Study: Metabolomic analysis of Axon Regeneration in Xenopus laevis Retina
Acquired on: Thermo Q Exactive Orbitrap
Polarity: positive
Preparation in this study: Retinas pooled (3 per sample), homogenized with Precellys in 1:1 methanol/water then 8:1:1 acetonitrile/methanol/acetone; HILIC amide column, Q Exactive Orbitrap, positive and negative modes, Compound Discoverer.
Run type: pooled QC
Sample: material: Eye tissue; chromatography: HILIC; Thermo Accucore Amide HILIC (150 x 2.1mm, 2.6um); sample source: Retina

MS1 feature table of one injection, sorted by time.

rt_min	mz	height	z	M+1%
1.63	118.1226	1.9e5	-	-
1.63	95.0607	1.8e5	-	-
1.63	354.1474	1.8e5	-	-
1.63	541.2603	1.8e5	1	19
1.63	482.4035	1.8e5	1	29
1.63	314.3043	1.8e5	-	-
1.63	123.0790	1.8e5	-	-
1.63	444.3304	1.8e5	1	39
1.63	385.2530	1.7e5	-	-
1.63	220.0897	1.6e5	-	-
1.63	560.3259	1.6e5	-	-
1.63	587.2731	1.6e5	-	-
1.63	478.2915	1.5e5	-	-
1.63	87.0920	1.5e5	-	-
1.63	111.0917	1.5e5	-	-
1.63	429.2793	1.5e5	1	8
1.63	208.1174	1.5e5	-	-
1.63	242.2835	1.4e5	-	-
1.63	470.2944	1.4e5	1	32
1.63	313.3202	1.3e5	-	-
1.63	498.3982	1.3e5	1	37
1.63	516.3006	1.3e5	-	-
1.63	337.1453	1.3e5	-	-
1.63	472.2737	1.3e5	-	-
1.63	327.2001	1.2e5	-	-
1.63	89.0600	1.2e5	-	-
1.63	268.2109	1.2e5	-	-
1.63	468.3880	1.2e5	-	-
1.63	370.2422	1.2e5	-	-
1.63	438.3775	1.2e5	-	-
1.63	285.2892	1.1e5	-	-
1.63	542.4244	1.1e5	1	37
1.63	356.2629	1.1e5	-	-
1.63	563.3021	1.1e5	-	-
1.63	473.3054	1.1e5	-	-
1.63	428.2478	1.1e5	-	-
1.63	271.2735	1.1e5	-	-
1.63	130.1588	1.1e5	-	-
1.63	270.2783	1.1e5	-	-
1.63	123.0552	1.1e5	-	-
